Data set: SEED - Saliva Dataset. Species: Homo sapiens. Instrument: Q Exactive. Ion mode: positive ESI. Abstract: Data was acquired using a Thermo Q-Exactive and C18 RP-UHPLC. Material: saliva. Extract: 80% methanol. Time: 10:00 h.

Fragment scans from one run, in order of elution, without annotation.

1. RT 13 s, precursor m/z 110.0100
strong (>30%): 68.9826 86.9929 100.0244 105.0034
medium (5-30%): 82.0140 106.0041
weak (<5%): 58.9982 69.9833 83.0145 87.9935 101.0252 110.0088

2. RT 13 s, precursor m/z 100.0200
strong (>30%): 58.9983 77.0086 82.0140
medium (5-30%): 58.9538 59.9991 78.0095 83.0146 95.0190
weak (<5%): 59.9546

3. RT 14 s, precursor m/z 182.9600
strong (>30%): 114.8933 134.9987 153.0101 158.9725 162.9935 176.9829
medium (5-30%): 117.9907 136.0013 149.8382 163.9777 164.9308 165.1014 167.9024

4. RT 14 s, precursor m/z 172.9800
strong (>30%): 112.8958 114.8933
medium (5-30%): 96.9218 98.9192 114.0777 126.0771 137.0707 155.0822
weak (<5%): 57.9000 79.9507 85.0511 100.0760 113.0208 118.0613

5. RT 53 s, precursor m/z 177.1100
strong (>30%): 89.0599
medium (5-30%): 172.9530
weak (<5%): 55.0186 55.9348 56.9654 58.0656 64.9630 81.0334 90.0635 91.0546 105.0701 119.0491 120.0815 121.0650 132.0808 133.0865 146.9616 148.0755 149.0600 154.9417 160.0767 161.8734

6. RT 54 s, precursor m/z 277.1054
strong (>30%): 277.1029
medium (5-30%): 163.0279 207.0542 233.0701
weak (<5%): 52.9165 73.0327 145.0170 145.0766 151.1464 189.0428 190.2393 220.0806 251.0814 258.0224

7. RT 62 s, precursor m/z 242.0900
strong (>30%): 125.0154 138.9949 179.0624 207.0572
medium (5-30%): 67.0547 153.0704 163.0316 181.0421 189.0474 225.0671
weak (<5%): 70.0653 126.0192 131.0198 141.0102 234.8554

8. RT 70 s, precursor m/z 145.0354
strong (>30%): 122.0195
medium (5-30%): 84.9600 97.0079
weak (<5%): 102.9705 104.0087 116.9975 121.9665 145.0349

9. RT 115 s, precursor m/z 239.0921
strong (>30%): 177.1388 223.1446
medium (5-30%): 205.1339
weak (<5%): 84.9601 159.0661 165.8822 181.0480 191.8107 223.1804 230.1139

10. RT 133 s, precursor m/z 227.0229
strong (>30%): 75.0990 168.0645 204.0193 209.0816 214.8620

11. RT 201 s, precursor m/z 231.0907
strong (>30%): 213.0811 231.0908
medium (5-30%): 56.9653 84.9599 192.9114 210.9208
weak (<5%): 96.9903 134.8776 174.9015 180.1410

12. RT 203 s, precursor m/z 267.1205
strong (>30%): 267.1209
medium (5-30%): 72.0811 95.8873 135.0809
weak (<5%): 66.0600

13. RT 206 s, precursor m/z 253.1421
strong (>30%): 253.1409
medium (5-30%): 79.9770 205.0866 223.0974 227.8432 247.0850

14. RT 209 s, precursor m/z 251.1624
strong (>30%): 251.1625
medium (5-30%): 229.0755
weak (<5%): 89.0600 232.9287 247.0877

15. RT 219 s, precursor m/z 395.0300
strong (>30%): 367.0388 385.0505
medium (5-30%): 349.0296 370.0257
weak (<5%): 167.8189 189.8315 235.8510

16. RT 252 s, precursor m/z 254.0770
strong (>30%): 133.0650 231.0612 254.0770
medium (5-30%): 225.0432 232.0836 236.0663
weak (<5%): 56.9650 85.0658 95.8689 97.1311 107.0859 122.0198 177.1552 213.0507 232.1045 250.0916

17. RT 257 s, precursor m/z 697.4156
strong (>30%): 70.0656 267.1344 380.2195
medium (5-30%): 352.2242 479.2863
weak (<5%): 72.0812 86.0967 89.0599 142.0860 155.0708 213.1603 268.1374

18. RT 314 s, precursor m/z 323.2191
strong (>30%): 323.2199
medium (5-30%): 59.0498 71.0860 265.1074 283.0591
weak (<5%): 51.0554 52.0657 71.9950

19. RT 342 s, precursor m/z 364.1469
strong (>30%): 154.9325 172.9429 190.9534 323.1212 341.1317
medium (5-30%): 56.9654 113.9638 115.9641 116.0023 131.9742 134.0125 136.9218 145.0162 213.9306 213.9699 231.9793 342.1365 359.1418
weak (<5%): 97.9913 133.9756 195.9579 197.1904

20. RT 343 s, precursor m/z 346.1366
strong (>30%): 154.9323 172.9430 190.9535 341.1311
medium (5-30%): 56.9654 136.9218 323.1201
weak (<5%): 71.0495 95.0491 99.0444 155.0705 195.9590 208.9644 213.9692 243.1636 261.1742 305.1081 342.1347

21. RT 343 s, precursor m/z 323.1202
strong (>30%): 154.9322 172.9430 190.9535
medium (5-30%): 56.9654 136.9218 259.1358 323.1230
weak (<5%): 72.9376 83.0861 95.0855 140.8501 208.9640 216.9510 261.1738

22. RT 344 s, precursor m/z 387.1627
strong (>30%): 154.9324 172.9430 190.9536 323.1201 341.1311
medium (5-30%): 56.9654 136.9217 342.1329 359.1431
weak (<5%): 177.9479 195.9588 305.1081 346.1393 364.1463

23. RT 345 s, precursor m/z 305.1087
strong (>30%): 154.9326 172.9431 190.9536
medium (5-30%): 56.9654 59.0497 136.9216
weak (<5%): 73.0335 195.9595 208.9634 243.1637

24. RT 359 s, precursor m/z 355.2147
strong (>30%): 355.2153
medium (5-30%): 137.0599 287.9309 336.2252 337.2048

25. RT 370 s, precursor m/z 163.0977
strong (>30%): 72.9375 113.9639 131.9744
medium (5-30%): 71.9299 90.9479 100.0242 163.0981
weak (<5%): 55.9349 99.9484 105.0334 107.0855 118.0350 121.1007 121.9572 122.0714 123.0797 133.9536 135.0810 135.0910 140.0297 140.9725 154.9906

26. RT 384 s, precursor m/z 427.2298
strong (>30%): 56.9653 381.1990 399.2100
medium (5-30%): 100.1260 207.0521 274.8790 362.4170 363.1917 382.2050

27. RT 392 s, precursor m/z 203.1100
strong (>30%): 161.0966 203.1065
medium (5-30%): 84.9599 111.9684 129.9789 175.1114 185.0970
weak (<5%): 148.0332 162.1042

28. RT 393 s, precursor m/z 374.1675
strong (>30%): 154.9325 172.9430 190.9535 369.1618
medium (5-30%): 56.9653 136.9218 282.7903 351.1505 351.1880

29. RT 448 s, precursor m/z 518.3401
strong (>30%): 319.1107 375.1723 431.2360 487.2954
medium (5-30%): 57.0706 96.8869 193.8132 196.9990 236.0715 263.0472

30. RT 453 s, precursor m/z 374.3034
strong (>30%): 263.0464 319.1088 374.3031
medium (5-30%): 57.0704

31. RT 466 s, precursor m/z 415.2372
strong (>30%): 313.2044 331.2163
medium (5-30%): 80.9484 119.0855 295.1953 342.1044

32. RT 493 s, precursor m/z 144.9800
strong (>30%): 121.9663
medium (5-30%): 62.9296 103.9557
weak (<5%): 122.9699 144.9824

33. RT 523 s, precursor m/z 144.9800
strong (>30%): 121.9663
medium (5-30%): 62.9295 103.9557 144.9824
weak (<5%): 122.9703

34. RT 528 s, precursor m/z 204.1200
strong (>30%): 113.9639 131.9745
medium (5-30%): 72.9374 154.9906
weak (<5%): 90.9481 112.9669 122.0715 130.9769 146.0716 162.1028 163.0985 187.0987

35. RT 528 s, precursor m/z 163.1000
strong (>30%): 72.9375 113.9639 131.9744 163.0981
medium (5-30%): 90.9479 122.0713
weak (<5%): 55.9350 71.9296 89.9399 107.9504 108.9584 115.9432 121.0758 123.0794 123.0913 125.9609 133.9532 136.0871 146.0714 154.9904

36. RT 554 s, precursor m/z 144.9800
strong (>30%): 121.9663
medium (5-30%): 62.9296 103.9557 144.9823
weak (<5%): 122.9700

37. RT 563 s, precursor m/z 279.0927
strong (>30%): 279.0933
medium (5-30%): 94.9479 124.0866 204.0440 219.0579 252.0596

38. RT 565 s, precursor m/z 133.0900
strong (>30%): 64.9277 89.0020 89.0599 98.0074
medium (5-30%): 77.9536 90.0010 92.9006 123.9644

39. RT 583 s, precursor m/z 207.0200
strong (>30%): 115.9643 133.9749
medium (5-30%): 116.9721 165.9912 184.0019
weak (<5%): 116.0532 142.9749 148.0872 156.9911 165.1141

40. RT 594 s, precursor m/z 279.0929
strong (>30%): 279.0929
medium (5-30%): 50.0743 68.9761 74.9081 81.0288 204.0446 219.0576

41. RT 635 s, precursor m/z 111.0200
strong (>30%): 88.0045 97.0098
medium (5-30%): 87.0045 89.0022 98.0075
weak (<5%): 54.9336 55.0549 93.0700 106.0151 109.0854

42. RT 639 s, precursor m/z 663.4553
strong (>30%): 57.0705 327.0777 383.1410 439.2040 495.2676 551.3320
medium (5-30%): 357.0710 429.6955 496.2715 512.8105 607.3906
weak (<5%): 55.0101 565.1557

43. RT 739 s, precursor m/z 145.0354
strong (>30%): 121.9663 122.0194
medium (5-30%): 62.9296 84.9599 97.0077
weak (<5%): 78.9974 102.9704 103.9555 104.0089 118.9676 126.9558 145.0355
